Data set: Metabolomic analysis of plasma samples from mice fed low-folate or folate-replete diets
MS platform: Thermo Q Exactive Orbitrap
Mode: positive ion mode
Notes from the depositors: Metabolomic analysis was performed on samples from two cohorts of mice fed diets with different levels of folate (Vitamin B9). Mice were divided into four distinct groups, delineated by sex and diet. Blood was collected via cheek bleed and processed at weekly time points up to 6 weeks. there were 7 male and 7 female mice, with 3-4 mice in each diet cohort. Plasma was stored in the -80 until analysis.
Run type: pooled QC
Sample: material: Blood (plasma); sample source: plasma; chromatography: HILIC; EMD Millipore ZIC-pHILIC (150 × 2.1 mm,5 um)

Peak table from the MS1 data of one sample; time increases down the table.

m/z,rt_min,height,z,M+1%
212.109,4.35,1.5e5,-,-
168.077,4.35,6.0e4,-,-
134.071,4.35,4.5e4,-,-
125.060,4.35,4.4e4,-,-
295.165,4.35,4.0e4,-,-
106.086,4.35,3.8e4,-,-
79.021,4.37,6.3e4,-,-
304.248,4.37,6.0e4,-,-
154.098,4.37,5.3e4,-,-
332.185,4.37,4.6e4,-,-
242.158,4.37,4.4e4,-,-
663.453,4.37,4.4e4,-,-
196.170,4.37,4.3e4,-,-
136.062,4.39,1.7e5,-,-
902.814,4.39,1.1e5,-,-
395.919,4.39,7.5e4,-,-
112.076,4.39,6.4e4,-,-
136.108,4.39,5.4e4,-,-
199.108,4.39,5.1e4,-,-
181.086,4.39,4.5e4,-,-
131.086,4.39,4.3e4,-,-
287.222,4.39,4.0e4,-,-
313.143,4.39,3.8e4,-,-
271.092,4.41,6.1e4,-,-
390.964,4.41,5.9e4,-,-
536.165,4.41,5.5e4,-,-
243.134,4.41,5.4e4,-,-
300.144,4.41,5.2e4,-,-
135.117,4.41,5.0e4,-,-
182.118,4.41,4.7e4,-,-
101.096,4.41,4.0e4,-,-
513.945,4.43,6.5e4,-,-
152.107,4.43,4.8e4,-,-
211.097,4.43,4.7e4,-,-
331.201,4.43,4.1e4,-,-
280.121,4.45,5.3e4,-,-
169.072,4.45,4.6e4,-,-
72.081,4.45,3.9e4,-,-
217.118,4.47,9.3e4,-,-
212.061,4.47,6.0e4,-,-
